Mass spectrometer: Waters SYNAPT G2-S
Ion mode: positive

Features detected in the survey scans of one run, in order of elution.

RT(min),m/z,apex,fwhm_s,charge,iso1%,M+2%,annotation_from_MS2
7.31,156.043,3.0e4,20,1,6,9,
7.31,140.069,1.5e4,20,1,8,-,
7.31,153.041,7.2e3,16,-,-,-,
7.31,152.057,6.9e3,12,-,-,-,
7.31,228.952,6.0e3,20,-,-,-,
7.31,220.118,3.6e3,12,-,-,-,
7.31,322.054,2.9e3,12,-,-,-,
7.31,112.053,2.8e3,16,-,-,-,
7.31,251.008,2.2e3,20,-,-,-,
7.31,136.015,2.0e3,16,-,-,-,
7.37,118.087,4.5e5,28,1,5,-,
7.45,806.569,2.6e3,20,-,-,-,
7.45,176.876,2.4e3,25,-,-,-,
7.45,133.032,2.1e3,20,-,-,-,
7.45,496.338,2.1e3,20,1,26,-,
7.45,520.335,1.9e3,16,-,-,-,
7.45,758.572,1.9e3,20,-,-,-,
7.45,782.565,1.6e3,16,-,-,-,
7.51,160.901,1.9e3,20,-,-,-,
7.65,799.244,7.2e3,45,-,-,-,
7.65,195.036,4.9e3,20,-,-,-,
7.65,116.969,1.8e3,20,-,-,-,
7.72,800.245,6.3e3,32,1,80,43,
7.72,178.144,3.4e3,28,1,13,-,
7.72,282.067,2.4e3,16,-,-,-,
7.78,200.122,9.3e3,20,-,-,-,
7.78,141.049,3.9e3,16,-,-,-,
7.78,229.154,2.5e3,48,1,18,-,
7.78,687.201,2.1e3,60,-,-,-,
7.84,179.035,2.6e3,28,-,-,-,
7.84,276.180,2.5e3,15,-,-,-,
7.92,283.122,2.1e3,32,1,19,-,
7.92,217.105,1.7e3,57,-,-,-,
7.92,140.002,1.6e3,61,-,-,-,
7.98,138.056,1.3e5,37,1,8,1,
7.98,120.102,4.7e4,17,1,5,-,
7.98,102.092,1.9e4,17,-,-,-,
7.98,134.118,5.9e3,37,1,10,-,
7.98,124.025,3.8e3,93,-,-,-,
8.06,122.072,3.8e4,17,1,8,-,
8.06,262.165,3.2e4,21,1,14,-,
8.06,144.048,3.1e4,17,-,-,-,
8.06,265.112,1.4e4,17,-,-,-,Thiamine; C12H17N4OS [M]+
8.06,145.050,9.4e3,20,-,-,-,
8.06,201.934,6.5e3,52,-,-,-,
8.06,364.903,4.4e3,48,-,-,-,
8.06,174.113,3.3e3,17,-,-,-,
8.06,348.930,3.1e3,48,-,-,-,
8.06,146.044,1.6e3,17,-,-,-,
8.12,204.123,6.4e4,17,1,10,2,
8.12,160.097,1.4e4,20,-,-,-,
8.12,233.063,3.6e3,28,-,-,-,
8.12,281.050,3.5e3,32,-,-,-,
8.12,185.960,3.5e3,48,-,-,-,
8.12,216.054,2.5e3,17,-,-,-,
8.12,169.986,2.1e3,40,-,-,-,
8.12,332.956,1.9e3,48,-,-,-,
8.20,136.076,1.2e4,15,1,10,-,
8.20,165.055,6.9e3,15,-,-,-,
8.20,119.050,6.7e3,15,-,-,-,
8.20,123.045,6.6e3,15,-,-,-,
8.20,147.045,5.7e3,15,-,-,-,
8.20,182.081,3.1e3,15,-,-,-,
8.20,811.028,2.3e3,24,-,-,-,
8.20,473.936,2.2e3,28,-,-,-,
8.20,398.033,2.1e3,20,-,-,-,
8.20,240.232,2.0e3,53,-,-,-,
8.20,310.965,1.9e3,37,-,-,-,
8.20,189.018,1.9e3,33,1,20,26,
8.20,435.977,1.8e3,25,-,-,-,
8.20,398.018,1.7e3,20,-,-,-,
8.25,126.023,5.3e4,25,1,4,4,
8.25,108.012,9.1e3,24,-,-,-,
8.25,163.969,9.0e3,28,-,-,-,
8.25,413.998,7.7e3,20,1,12,23,
8.25,288.984,7.1e3,20,-,-,-,
8.25,773.075,3.3e3,17,-,-,-,
8.25,273.006,2.9e3,24,-,-,-,
8.25,435.982,2.5e3,15,-,-,-,
8.25,539.017,2.4e3,20,-,-,-,
8.25,188.128,2.4e3,17,-,-,-,
8.25,398.028,2.4e3,28,-,-,-,
8.25,148.004,2.2e3,24,-,-,-,
8.25,163.978,2.2e3,20,-,-,-,
8.25,251.037,2.1e3,20,-,-,-,
8.25,451.954,2.0e3,20,-,-,-,
8.25,310.970,2.0e3,32,-,-,-,
8.25,376.050,1.8e3,17,-,-,-,
8.25,686.012,1.7e3,17,-,-,-,
8.25,789.043,1.7e3,17,-,-,-,
8.25,523.045,1.7e3,20,-,-,-,
8.25,326.940,1.6e3,20,-,-,-,
8.31,205.068,9.9e3,20,-,-,-,
8.31,139.051,2.2e3,20,-,-,-,
8.31,148.097,2.0e3,48,-,-,-,
8.31,200.128,1.9e3,15,-,-,-,
8.39,344.032,5.6e3,17,-,-,-,
8.39,202.069,3.8e3,25,-,-,-,
8.39,168.044,2.7e3,13,-,-,-,
8.39,158.997,2.2e3,20,-,-,-,
8.39,328.054,2.0e3,17,-,-,-,
8.39,469.046,1.8e3,28,-,-,-,
8.39,209.153,1.8e3,45,-,-,-,
8.39,219.017,1.6e3,23,-,-,-,
8.45,203.053,3.1e4,21,1,8,1,
8.45,157.061,4.3e3,16,-,-,-,
8.45,111.056,2.7e3,16,-,-,-,
8.45,399.088,1.6e3,32,-,-,-,
8.53,248.149,2.3e5,16,1,11,2,
8.53,189.076,9.8e3,16,-,-,-,
8.53,200.044,4.7e3,16,-,-,-,
8.53,130.050,3.1e3,12,-,-,-,
8.53,156.077,2.6e3,12,-,-,-,
8.53,348.168,2.1e3,16,-,-,-,
8.53,103.040,1.6e3,16,-,-,-,
8.59,162.113,3.2e3,20,-,-,-,
8.67,116.071,7.3e3,15,-,-,-,
8.67,219.027,6.3e3,15,-,-,-,
8.72,204.134,1.5e4,20,1,11,-,
8.86,268.051,1.5e5,17,1,11,12,
8.86,164.989,2.6e4,17,-,-,-,
8.86,184.090,1.8e4,20,-,-,-,
8.86,176.128,1.3e4,20,1,15,-,
8.86,495.123,1.3e4,17,1,19,-,
8.86,224.062,8.7e3,20,-,-,-,
8.86,781.146,5.5e3,28,1,49,26,
8.86,705.129,4.9e3,32,1,59,51,
8.86,160.902,4.2e3,44,-,-,-,
8.86,245.107,3.7e3,21,-,-,-,
8.86,233.078,2.3e3,48,-,-,-,
8.86,436.725,2.0e3,28,-,-,-,
8.86,375.213,2.0e3,44,-,-,-,
8.86,252.078,1.8e3,17,-,-,-,
8.86,365.156,1.8e3,44,-,-,-,
8.86,412.763,1.6e3,21,-,-,-,
8.92,186.106,1.7e5,17,1,9,4,C8H16N3S+
8.92,176.876,1.7e5,28,1,1,18,
8.92,230.096,1.0e5,17,1,10,5,C9H16N3O2S+
8.92,127.033,2.8e4,17,1,6,4,
8.92,457.167,2.8e4,17,1,22,7,
8.92,497.137,2.1e4,13,-,-,-,
8.92,306.007,1.3e4,17,-,-,-,
8.92,180.984,1.2e4,17,-,-,-,
8.92,297.144,9.0e3,17,-,-,-,
8.92,452.698,8.8e3,28,-,-,-,
8.92,314.787,7.6e3,28,-,-,-,
8.92,459.181,7.4e3,13,-,-,-,
8.92,779.147,7.0e3,35,-,-,-,
8.92,370.753,6.1e3,28,-,-,-,
8.92,780.149,5.7e3,32,-,-,-,
8.92,208.978,5.0e3,17,-,-,-,
8.92,454.696,4.7e3,25,-,-,-,
8.92,246.934,4.4e3,17,-,-,-,
8.92,284.889,4.1e3,17,-,-,-,
8.92,590.611,4.0e3,25,1,32,57,
8.92,508.664,3.3e3,25,-,-,-,
8.92,326.110,3.3e3,17,-,-,-,
8.92,209.039,3.2e3,17,-,-,-,
8.92,316.785,2.9e3,25,-,-,-,
8.92,310.115,2.9e3,17,-,-,-,
8.92,228.080,2.7e3,20,-,-,-,
8.92,166.986,2.7e3,17,-,-,-,
8.92,398.094,2.7e3,17,-,-,-,
8.92,372.750,2.5e3,35,-,-,-,
8.92,180.872,2.4e3,25,-,-,-,
8.92,510.662,2.2e3,28,-,-,-,
8.92,552.656,2.1e3,25,-,-,-,
8.92,690.568,1.9e3,21,-,-,-,
8.92,652.608,1.7e3,25,-,-,-,
8.92,550.674,1.6e3,21,-,-,-,
8.92,201.117,1.6e3,17,-,-,-,
8.92,244.075,1.6e3,17,-,-,-,
9.00,245.161,4.4e3,17,-,-,-,
9.00,321.130,1.9e3,37,-,-,-,
9.00,277.104,1.6e3,45,-,-,-,
9.06,160.097,3.1e4,20,1,7,-,
9.06,100.076,2.5e3,20,-,-,-,
9.06,224.128,1.8e3,62,-,-,-,
9.20,143.082,4.5e4,17,-,-,-,
9.20,417.244,1.0e4,20,-,-,-,
9.20,241.155,2.7e3,81,-,-,-,
9.26,192.123,3.9e3,28,1,15,58,
9.26,275.160,2.6e3,15,-,-,-,
9.34,169.134,4.1e3,41,1,13,-,
9.34,187.144,1.7e3,45,-,-,-,
9.39,129.066,1.9e4,12,-,-,-,
9.39,186.112,7.8e3,17,-,-,-,
9.39,195.977,2.9e3,17,-,-,-,
9.39,178.108,1.8e3,17,-,-,-,
9.47,154.134,1.2e4,13,-,-,-,
9.47,198.124,4.9e3,13,-,-,-,
9.47,240.232,3.9e3,25,1,24,-,
9.47,194.154,3.3e3,25,-,-,-,
9.47,375.098,2.1e3,17,-,-,-,
9.47,132.102,2.1e3,25,-,-,-,
9.47,268.263,1.6e3,25,-,-,-,
9.53,469.095,7.9e4,17,1,17,-,
9.53,137.046,9.5e3,20,-,-,-,
9.53,213.122,2.1e3,40,-,-,-,
9.67,162.113,3.4e6,20,1,7,1,C7H16NO3+
9.67,103.040,2.2e5,20,1,4,1,
9.67,102.092,5.6e4,20,1,5,-,
9.67,162.461,3.2e3,15,-,-,-,
9.67,162.414,2.8e3,20,-,-,-,
9.67,162.449,2.1e3,25,-,-,-,
9.73,162.420,2.5e3,20,-,-,-,
9.81,267.134,1.7e3,17,-,-,-,
9.87,132.077,6.7e4,20,1,5,-,
9.87,302.159,5.5e3,12,-,-,-,
9.87,144.102,3.6e3,17,-,-,-,
9.87,836.234,3.5e3,214,-,-,-,
9.87,170.093,3.3e3,37,-,-,-,
9.87,415.035,1.7e3,109,-,-,-,
9.95,316.176,2.3e3,20,-,-,-,
9.95,190.144,1.9e3,17,-,-,-,
10.00,118.087,8.3e3,32,1,9,-,
10.00,124.087,3.3e3,32,-,-,-,
10.00,100.076,3.0e3,17,-,-,-,
10.08,130.050,9.1e4,15,-,-,-,
10.08,185.032,8.1e3,17,-,-,-,
10.08,222.988,7.8e3,20,-,-,-,
10.08,147.077,6.7e3,17,-,-,-,
10.08,207.014,4.2e3,17,-,-,-,
10.08,102.056,2.6e3,17,-,-,-,
10.14,304.175,5.8e4,17,-,-,-,
10.14,385.128,5.4e4,17,1,18,4,C14H21N6O5S+
10.14,146.093,1.8e4,20,-,-,-,
10.14,136.062,1.6e4,17,-,-,-,
10.14,745.417,1.1e4,17,-,-,-,
10.14,250.074,9.8e3,17,-,-,-,
10.14,134.028,6.7e3,17,-,-,-,
10.14,129.066,2.4e3,17,-,-,-,
10.20,176.103,1.2e4,12,-,-,-,
10.20,229.155,6.3e3,20,1,14,-,
10.20,236.149,3.6e3,20,-,-,-,
10.28,359.203,5.0e4,17,1,17,2,
10.28,110.072,4.5e4,20,1,7,-,
10.28,156.077,2.8e4,20,1,8,3,C6H9N3O2 [M+H]+
10.28,834.235,1.2e4,308,-,-,-,
10.28,216.123,4.2e3,20,-,-,-,
10.28,231.170,2.9e3,17,-,-,-,
10.28,213.123,2.3e3,52,1,17,-,
10.34,146.118,7.4e4,17,1,7,-,
10.34,334.185,7.3e3,17,-,-,-,
10.34,761.217,6.9e3,267,-,-,-,
10.34,156.963,2.8e3,25,-,-,-,
10.34,302.159,2.3e3,20,-,-,-,
10.34,288.228,2.2e3,17,-,-,-,
10.34,205.034,1.8e3,25,-,-,-,
10.42,248.113,1.7e4,12,-,-,-,
10.42,332.170,1.4e4,17,-,-,-,
10.42,217.129,6.0e3,17,-,-,-,
10.42,123.056,3.2e3,28,-,-,-,
10.42,160.902,1.6e3,20,-,-,-,
10.48,290.159,2.8e4,17,1,19,-,
10.48,288.143,4.2e3,17,-,-,-,
10.48,176.128,3.1e3,17,-,-,-,
10.56,160.134,1.9e5,15,1,8,-,
10.56,101.060,2.0e4,15,-,-,-,
10.56,144.928,3.8e3,20,-,-,-,
10.56,217.155,1.8e3,15,-,-,-,
10.61,276.144,6.3e4,12,1,14,-,
10.61,128.954,1.4e4,20,-,-,-,
10.61,252.144,5.7e3,17,1,19,-,
10.61,217.105,4.1e3,49,-,-,-,
10.61,274.909,3.3e3,12,-,-,-,
10.61,233.150,3.1e3,17,-,-,-,
10.61,340.882,1.9e3,15,-,-,-,
10.61,234.917,1.8e3,12,-,-,-,
10.67,258.110,1.3e6,20,1,7,1,C8H21NO6P+
10.67,104.108,6.7e5,20,1,4,-,
10.67,537.193,1.2e5,12,1,15,-,C16H40N2NaO12P2+
10.67,342.113,1.5e4,20,1,19,-,
10.67,198.974,1.1e4,15,-,-,-,
10.67,334.185,6.0e3,20,-,-,-,
10.67,240.099,5.2e3,17,-,-,-,
10.67,364.094,3.9e3,17,-,-,-,
10.67,362.083,3.2e3,12,1,40,-,
10.67,400.114,3.0e3,20,-,-,-,
10.67,360.123,2.5e3,17,-,-,-,
10.67,164.930,2.5e3,15,-,-,-,
10.67,176.993,1.9e3,15,-,-,-,
10.67,273.167,1.6e3,60,-,-,-,
10.75,280.092,6.7e5,17,1,7,1,C8H20NO6P [M+Na]+
10.75,221.018,2.3e5,17,1,5,1,
10.75,184.073,5.0e4,20,1,6,1,
10.75,296.065,4.6e4,20,1,9,9,
10.75,267.045,3.0e4,17,1,8,-,
10.75,125.000,9.3e3,17,-,-,-,
10.75,236.992,7.7e3,17,1,5,-,
10.75,336.086,3.8e3,17,-,-,-,
10.75,199.036,2.9e3,17,-,-,-,
10.75,387.085,2.0e3,17,-,-,-,
10.75,364.120,2.0e3,24,-,-,-,
10.75,311.008,1.8e3,17,-,-,-,
10.81,365.104,5.6e5,20,1,12,2,
10.81,145.050,2.3e4,17,1,8,-,
10.81,325.112,2.0e4,17,1,14,-,
10.81,707.218,1.7e4,17,1,26,-,
10.81,381.078,1.5e4,22,1,14,7,
10.81,163.060,1.3e4,17,1,7,-,
10.81,127.039,8.0e3,17,-,-,-,
10.81,289.026,7.5e3,20,-,-,-,
10.81,342.138,5.3e3,20,-,-,-,
10.81,360.149,4.2e3,17,-,-,-,
10.81,245.063,3.8e3,17,-,-,-,
10.81,324.128,3.0e3,20,-,-,-,
10.81,289.091,2.1e3,17,-,-,-,
10.81,104.993,1.8e3,17,-,-,-,
10.89,306.154,3.6e4,17,-,-,-,
10.89,369.212,7.2e3,20,-,-,-,
10.89,357.212,7.0e3,37,1,22,-,
10.89,485.127,4.0e3,22,-,-,-,
10.89,189.124,2.6e3,17,-,-,-,
10.89,129.103,1.9e3,25,-,-,-,
10.89,361.208,1.9e3,25,-,-,-,
10.95,110.072,1.5e4,85,1,6,-,
10.95,156.077,9.8e3,85,-,-,-,C6H9N3O2 [M+H]+
10.95,164.921,8.3e3,12,-,-,-,
10.95,357.213,7.6e3,29,1,20,-,
10.95,180.895,2.0e3,12,-,-,-,
10.95,178.059,1.6e3,37,-,-,-,
11.03,304.161,4.6e3,17,-,-,-,
11.03,260.171,2.0e3,17,-,-,-,
11.09,261.144,1.3e5,12,1,11,-,
11.09,310.176,3.7e3,32,1,26,-,
11.09,215.139,3.7e3,12,-,-,-,
11.15,348.070,3.2e4,15,1,14,-,
11.15,136.062,1.0e4,12,-,-,-,
11.29,478.105,3.8e3,12,-,-,-,
11.37,401.213,4.7e3,17,1,9,-,
11.43,100.113,1.8e3,17,-,-,-,
11.43,356.190,1.7e3,32,-,-,-,
11.90,427.094,1.4e4,12,1,17,17,
11.90,298.052,1.1e4,25,-,-,-,
11.90,449.077,3.1e3,12,-,-,-,
11.90,465.050,2.5e3,12,-,-,-,
11.98,664.169,7.0e3,15,-,-,-,
12.04,312.164,2.2e3,25,-,-,-,
12.18,268.263,1.7e3,333,-,-,-,
12.45,375.097,1.7e3,130,-,-,-,
12.51,325.112,5.8e4,17,1,14,4,
12.51,527.156,5.7e4,17,1,20,-,C18H32NaO16+
12.51,543.130,5.4e4,17,1,20,12,
12.51,613.156,3.4e4,17,1,29,14,
12.51,145.050,1.7e4,17,1,7,-,
12.51,163.060,1.4e4,17,-,-,-,
12.51,487.163,8.8e3,17,1,23,-,
12.51,522.201,5.4e3,17,-,-,-,
12.51,240.232,4.7e3,284,1,21,-,
12.51,127.039,4.4e3,17,-,-,-,
12.51,484.114,4.1e3,17,-,-,-,
12.51,289.091,2.7e3,17,-,-,-,
12.51,635.138,2.7e3,17,-,-,-,
12.93,184.074,8.2e4,15,1,6,1,
12.93,262.050,8.7e3,12,-,-,-,
12.93,125.000,4.7e3,12,-,-,-,
12.93,286.086,4.5e3,12,-,-,-,
13.26,721.507,1.6e3,37,1,60,-,
13.74,245.027,1.8e3,219,-,-,-,
13.79,705.182,1.3e4,17,1,27,-,
13.79,689.207,1.2e4,17,1,28,-,
13.79,325.112,1.1e4,17,-,-,-,
13.79,297.022,9.2e3,199,-,-,-,
13.79,487.164,8.0e3,17,1,18,-,
13.79,667.226,5.4e3,17,-,-,-,
13.79,417.044,4.9e3,207,-,-,-,
13.79,684.252,4.5e3,17,-,-,-,
13.79,649.215,4.0e3,17,-,-,-,
13.79,374.999,3.1e3,182,1,14,-,
13.79,299.020,1.8e3,142,-,-,-,
13.79,143.014,1.6e3,162,-,-,-,
13.93,156.962,1.0e4,236,-,-,-,
14.07,383.061,2.3e3,182,-,-,-,
14.21,170.978,4.4e3,231,-,-,-,
14.21,298.023,1.8e3,199,-,-,-,
14.35,203.150,1.2e4,33,1,13,-,
14.35,198.973,2.3e3,231,-,-,-,
14.41,138.952,3.3e3,231,-,-,-,
14.41,177.004,3.2e3,239,-,-,-,
14.41,166.108,1.8e3,341,-,-,-,
14.46,263.037,1.3e4,219,-,-,-,
14.46,401.071,3.8e3,203,-,-,-,
14.46,180.998,3.6e3,236,-,-,-,
14.46,140.967,2.5e3,232,-,-,-,
14.46,161.024,2.5e3,216,-,-,-,
14.54,150.113,2.3e3,321,-,-,-,
14.60,162.988,3.0e3,231,-,-,-,
14.68,205.035,6.0e3,239,-,-,-,
14.68,155.978,1.6e3,231,-,-,-,
14.74,266.159,1.8e3,25,-,-,-,
14.82,605.308,1.6e3,17,2,64,-,
14.88,264.038,2.5e3,171,-,-,-,
15.08,399.035,2.5e3,182,-,-,-,
15.16,281.048,2.7e4,256,-,-,-,
15.16,239.001,3.8e3,162,-,-,-,
15.16,359.025,3.6e3,162,1,26,-,
15.35,832.237,7.3e4,29,1,80,69,
15.35,103.956,1.7e3,321,-,-,-,
15.41,282.049,5.2e3,244,-,-,-,
